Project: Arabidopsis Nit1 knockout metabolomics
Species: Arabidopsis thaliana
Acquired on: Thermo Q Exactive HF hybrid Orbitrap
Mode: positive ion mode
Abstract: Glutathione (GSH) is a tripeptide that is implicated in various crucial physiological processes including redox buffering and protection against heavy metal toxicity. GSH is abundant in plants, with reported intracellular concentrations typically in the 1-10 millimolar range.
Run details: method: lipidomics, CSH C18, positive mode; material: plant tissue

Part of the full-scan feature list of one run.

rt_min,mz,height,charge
7.42,783.649,4.0e6,-
7.42,397.383,2.2e6,1
7.42,218.147,1.9e6,-
7.43,217.889,4.7e6,2
7.43,808.549,4.1e6,-
7.43,217.896,3.0e6,2
7.43,218.140,2.9e6,-
7.43,597.546,1.4e6,-
7.43,341.306,1.3e6,1
7.45,616.579,3.1e6,1
7.45,876.589,5.5e5,-
7.45,856.551,5.1e5,-
7.45,162.153,5.0e5,-
7.45,192.139,4.9e5,-
7.45,870.567,4.9e5,-
7.46,630.598,3.4e6,1
7.46,313.274,1.4e6,-
7.46,214.101,1.1e6,-
7.46,409.383,8.1e5,-
7.46,404.778,8.1e5,-
7.46,598.550,7.5e5,-
7.46,162.149,6.8e5,-
7.46,341.321,5.2e5,-
7.46,531.493,4.8e5,-
7.46,543.493,4.7e5,-
7.46,716.641,2.4e6,1
7.46,747.681,1.9e6,1
7.46,809.554,1.7e6,1
7.46,621.534,9.0e5,-
7.46,1000.758,8.4e5,1
7.46,593.276,7.3e5,-
7.46,149.133,6.3e5,-
7.46,657.582,5.2e5,-
7.46,675.613,4.8e5,-
7.47,640.588,8.8e5,-
7.47,816.723,7.4e5,1
7.47,896.565,7.0e5,-
7.47,909.528,6.6e5,1
7.47,690.507,5.1e5,-
7.48,1026.775,8.0e5,1
7.50,721.596,2.4e6,1
7.50,870.696,1.5e6,-
7.51,787.601,1.6e6,1
7.51,763.676,5.5e5,1
7.51,798.713,5.0e5,1
7.51,645.544,4.6e5,1
7.52,666.605,1.6e6,1
7.52,671.560,1.3e6,1
7.53,692.656,1.3e6,1
7.53,620.577,3.0e6,1
7.53,647.460,1.0e6,1
7.53,714.639,6.7e5,1
7.53,646.593,4.6e5,1
7.54,214.080,1.5e6,-
7.56,688.623,4.7e6,1
7.56,680.599,1.9e6,1
7.56,191.071,7.1e5,-
7.56,744.594,6.8e5,1
7.58,160.023,6.2e5,-
7.59,856.726,5.4e5,1
7.59,214.074,5.1e5,-
7.59,141.001,4.3e6,1
7.59,236.074,1.2e6,-
7.59,878.707,7.9e5,1
7.59,219.048,7.4e5,-
7.59,214.106,6.3e5,-
7.59,233.112,6.1e5,-
7.59,748.684,5.3e5,-
7.60,324.217,1.3e6,-
7.61,413.267,1.8e6,1
7.61,684.651,1.4e6,1
7.61,780.630,1.2e6,1
7.61,747.682,1.0e6,-
7.61,706.634,9.9e5,1
7.61,805.684,9.1e5,1
7.61,682.614,6.6e5,1
7.61,696.652,5.9e5,1
7.61,697.576,5.1e5,1
7.61,785.586,4.6e5,1
7.62,692.621,4.7e5,1
7.64,163.133,1.7e6,-
7.65,847.644,2.2e6,1
7.66,842.688,4.0e6,1
7.66,822.623,2.9e6,1
7.66,413.802,1.2e6,2
7.66,425.378,1.0e6,1
7.66,383.368,8.8e5,1
7.66,666.604,8.8e5,1
7.66,670.615,7.3e5,1
7.66,308.208,5.6e5,-
7.66,653.588,4.8e5,1
7.66,909.738,4.6e5,1
7.66,733.670,2.3e6,-
7.66,789.594,1.4e6,-
7.66,826.597,9.6e5,1
7.66,859.644,9.6e5,1
7.66,716.641,9.3e5,1
7.66,1000.759,8.2e5,1
7.66,1030.642,7.9e5,1
7.66,899.606,7.8e5,1
7.66,407.368,7.0e5,1
7.66,549.489,6.2e5,1
7.66,872.617,5.9e5,1
7.66,177.164,4.8e5,-
7.66,425.802,4.6e5,-
7.67,854.689,1.7e6,1
7.68,732.667,3.7e6,-
7.68,151.076,3.2e6,1
7.68,750.630,7.5e5,-
7.68,734.674,6.2e5,-
7.68,367.268,6.0e5,-
7.68,795.676,5.3e5,1
7.68,191.107,5.2e5,-
7.69,850.631,4.5e6,1
7.69,772.274,2.7e6,1
7.69,192.163,1.9e6,2
7.69,766.652,1.5e6,1
7.69,192.169,1.2e6,-
7.69,192.414,1.2e6,-
7.69,790.597,9.2e5,-
7.69,192.419,6.9e5,-
7.69,397.383,5.4e5,-
7.69,550.418,5.4e5,-
7.69,392.778,5.3e5,2
7.69,207.158,4.7e5,-
7.70,522.561,3.9e6,1
7.70,886.736,2.4e6,1
7.70,908.717,2.2e6,1
7.70,772.615,6.6e5,-
7.70,769.488,4.9e5,-
7.72,892.245,3.4e6,1
7.72,630.598,3.3e6,1
7.72,448.841,1.3e6,2
7.72,816.723,7.9e5,1
7.72,162.149,7.7e5,-
7.72,888.741,5.0e5,-
7.72,910.723,4.7e5,-
7.73,653.564,1.7e6,1
7.73,896.673,7.6e5,1
7.73,882.028,5.2e5,2
7.73,162.153,4.9e5,-
7.77,633.544,1.6e6,1
7.77,628.589,9.1e5,1
7.77,593.551,6.0e5,1
7.77,800.729,1.4e6,1
7.77,805.684,9.7e5,1
7.77,646.593,5.8e5,1
7.77,747.682,5.0e5,1
7.79,722.646,5.3e5,1
7.80,784.550,3.2e6,1
7.80,821.628,5.6e5,-
7.81,835.643,2.3e6,1
7.81,392.778,8.6e5,2
7.81,789.617,4.8e5,1
7.82,214.080,1.7e6,-
7.82,214.074,6.1e5,-
7.83,830.688,2.1e6,1
7.83,775.680,1.7e6,1
7.84,771.728,5.9e5,1
7.85,214.102,1.3e6,-
7.85,694.673,6.3e5,1
7.86,397.383,4.8e6,1
7.86,782.646,2.4e6,1
7.86,770.724,1.0e6,-
7.86,1002.775,1.0e6,1
7.86,575.504,8.5e5,1
7.86,191.071,8.0e5,-
7.86,395.368,6.6e5,1
7.86,787.601,5.2e5,1
7.87,710.667,3.8e6,1
7.87,690.638,3.7e6,1
7.87,813.622,1.8e6,1
7.87,854.665,1.3e6,1
7.87,747.608,1.2e6,1
7.87,632.599,9.7e5,1
7.87,281.165,8.8e5,-
7.87,350.255,8.4e5,-
7.87,425.290,6.1e5,-
7.87,765.618,6.0e5,1
7.87,808.549,5.5e5,1
7.87,769.488,5.0e5,1
7.87,685.665,4.8e5,1
7.87,680.656,2.0e6,1
7.87,702.638,6.8e5,1
7.87,1032.841,5.4e5,-
7.88,597.488,1.1e6,1
7.88,715.640,4.7e5,1
7.89,595.473,1.0e6,1
7.89,409.383,9.7e5,1
7.89,1071.328,8.2e5,1
7.89,1070.330,7.3e5,-
7.89,586.593,6.9e5,1
7.89,212.238,6.3e5,-
7.89,896.675,6.1e5,1
7.90,732.647,1.2e6,1
7.90,144.175,5.7e5,-
7.91,784.661,1.2e6,1
7.91,962.267,6.0e5,-
7.92,225.043,5.7e5,-
7.93,214.101,1.5e6,-
7.93,159.030,1.2e6,-
7.94,976.337,1.0e6,-
7.94,898.808,7.7e5,-
7.94,913.808,6.9e5,-
7.94,900.778,6.0e5,-
7.94,226.561,5.0e6,1
7.94,226.811,4.5e6,2
7.94,227.060,4.1e6,2
7.94,907.366,3.4e6,-
7.94,933.272,3.3e6,1
7.94,908.364,3.3e6,1
7.94,226.568,3.2e6,-
7.94,226.818,2.9e6,-
7.94,907.155,2.7e6,1
7.94,227.068,2.7e6,2
7.94,227.318,1.4e6,-
7.94,977.340,1.3e6,1
7.94,789.617,9.2e5,-
7.94,285.010,6.6e5,-
7.94,963.321,5.5e5,-
7.94,962.323,5.1e5,-
7.95,907.345,3.6e6,1
7.95,891.240,1.7e6,1
7.95,907.124,9.4e5,1
7.95,907.427,8.3e5,-
7.95,299.062,6.0e5,-
7.96,131.163,2.1e6,-
7.96,226.951,6.2e5,-
7.98,302.145,1.7e6,-
7.98,843.668,4.7e5,-
8.00,324.217,1.2e6,1
8.01,922.733,2.7e6,1
8.01,900.751,2.1e6,-
8.01,413.267,2.1e6,1
8.01,636.572,1.4e6,1
8.01,842.665,8.6e5,-
8.01,879.022,7.4e5,2
8.01,558.559,1.7e6,1
8.01,129.102,4.7e5,-
8.03,901.755,1.2e6,-
8.03,924.739,5.0e5,-
8.03,867.649,4.9e5,1
8.03,623.682,2.9e6,1
8.03,862.693,1.6e6,1
8.03,784.661,1.5e6,1
8.03,637.698,9.6e5,1
8.04,214.102,1.3e6,-
8.04,214.074,5.4e5,-
8.05,308.208,4.8e5,-
8.07,663.533,2.4e6,1
8.07,819.627,2.2e6,1
8.07,669.616,1.6e6,-
8.07,191.071,8.3e5,-
8.07,161.887,5.5e5,-
8.07,1022.788,5.3e5,1
8.07,618.619,5.1e5,-
8.07,716.551,4.9e5,-
8.08,383.368,3.6e6,1
8.08,236.168,2.4e6,1
8.08,670.638,2.1e6,1
8.08,160.648,2.0e6,-
8.08,209.081,1.4e6,-
8.08,160.652,1.3e6,2
8.08,151.889,1.3e6,-
8.08,910.751,1.0e6,1
8.08,823.643,1.0e6,1
8.08,160.899,9.0e5,-
8.08,883.036,8.1e5,2
8.08,151.893,7.9e5,-
8.08,197.081,7.6e5,-
8.08,401.290,7.5e5,-
8.08,160.903,6.0e5,-
8.08,152.140,5.5e5,-
8.08,702.640,5.0e5,1
8.08,712.681,5.3e5,1
8.09,830.688,3.4e6,1
8.09,715.546,1.0e6,-
8.09,844.704,9.7e5,1
8.10,423.399,7.3e5,1
8.10,129.102,5.5e5,-
8.11,694.636,9.4e5,1
8.11,395.368,8.5e5,-
8.11,705.519,5.1e5,-
8.11,835.643,1.0e6,1
8.12,214.101,1.1e6,-
8.12,749.624,1.1e6,1
8.14,849.659,5.0e5,1
8.15,708.630,8.3e5,1
8.15,414.270,4.6e5,-
8.15,226.952,5.5e5,-
8.17,413.267,1.8e6,-
8.17,951.727,5.7e5,1
8.19,214.106,6.5e5,-
8.20,710.646,7.0e5,1
8.20,425.378,5.0e5,-
8.21,132.138,5.0e5,-
8.21,214.074,6.5e5,-
8.22,967.265,2.4e6,1
8.22,966.264,2.1e6,-
8.23,849.293,9.4e5,-
8.23,784.550,6.1e5,-
8.24,214.080,1.5e6,-
8.24,214.102,1.4e6,-
8.25,688.640,4.1e6,1
8.25,846.294,2.6e6,1
8.25,188.055,7.5e5,-
8.26,597.489,3.4e6,1
8.26,646.615,1.4e6,1
8.26,350.255,9.6e5,-
8.26,279.153,8.1e5,-
8.26,599.504,7.5e5,1
8.26,694.636,7.2e5,1
8.26,595.472,6.4e5,1
8.26,479.393,6.1e5,-
8.26,871.575,5.4e5,-
8.26,684.615,5.2e5,1
8.26,724.683,4.9e5,1
8.26,883.539,4.8e5,2
8.28,401.290,2.9e6,1
8.28,878.662,6.2e5,1
8.28,295.227,4.7e5,-
8.29,695.613,2.3e6,1
8.29,663.608,1.3e6,1
8.29,812.580,1.1e6,1
8.29,768.723,8.3e5,1
8.29,425.378,1.8e6,1
8.29,268.219,1.3e6,-
8.30,268.721,8.3e5,-
8.30,212.075,4.8e5,-
8.30,553.441,1.9e6,1
8.30,882.734,8.2e5,1
8.30,860.727,7.6e5,-
8.30,766.651,6.6e5,-
8.30,134.359,5.4e5,-
8.30,595.489,4.7e5,-
8.31,203.180,2.1e6,1
8.31,407.368,1.9e6,1
8.31,258.098,9.9e5,-
8.31,712.642,9.0e5,1
8.31,147.117,7.5e5,-
8.31,413.321,6.6e5,-
8.31,175.148,5.5e5,-
8.32,231.211,1.4e6,-
8.32,200.074,9.0e5,-
8.32,673.593,8.6e5,1
8.32,161.133,7.1e5,-
8.32,133.101,5.5e5,-
8.33,858.721,4.4e6,1
8.33,217.195,2.7e6,-
8.33,191.180,2.1e6,1
8.33,395.368,2.0e6,1
8.33,177.164,2.0e6,1
8.33,205.195,1.9e6,1
8.33,163.148,1.3e6,-
8.33,285.258,1.2e6,-
8.33,391.336,1.2e6,-
8.33,325.289,9.7e5,1
8.33,475.430,8.8e5,1
8.33,339.305,8.6e5,-
8.33,313.290,8.6e5,-
8.33,135.117,8.2e5,-
8.33,740.701,8.1e5,-
8.33,287.274,6.2e5,-
8.33,716.314,6.0e5,-
8.33,1144.348,6.0e5,-
8.33,741.754,5.7e5,-
8.33,260.246,5.4e5,-
8.33,457.383,4.8e5,-
8.33,179.170,4.5e6,2
8.33,341.321,4.0e6,1
8.33,179.415,3.8e6,-
8.33,477.446,3.7e6,1
8.33,409.383,3.4e6,1
8.33,381.352,2.7e6,1
8.33,327.305,2.5e6,1
8.33,179.420,2.4e6,-
8.33,599.555,2.4e6,1
8.33,149.133,2.1e6,-
8.33,531.493,2.1e6,1
8.33,189.164,2.1e6,-
8.33,863.674,2.0e6,1
8.33,273.258,1.9e6,1
8.33,463.430,1.8e6,1
8.33,545.509,1.7e6,1
8.33,259.242,1.7e6,-
8.33,749.623,1.6e6,1
8.33,245.227,1.6e6,1
8.33,421.383,1.5e6,1
8.33,257.227,1.3e6,-
8.33,743.682,1.3e6,1
8.33,353.321,1.1e6,-
8.33,449.415,1.0e6,1
8.33,461.415,9.9e5,-
8.33,271.242,9.7e5,-
8.33,423.399,9.1e5,-
8.33,355.336,8.6e5,-
8.33,170.405,7.0e5,-
8.33,180.403,6.1e5,-
8.33,392.340,6.1e5,-
8.33,739.604,6.1e5,-
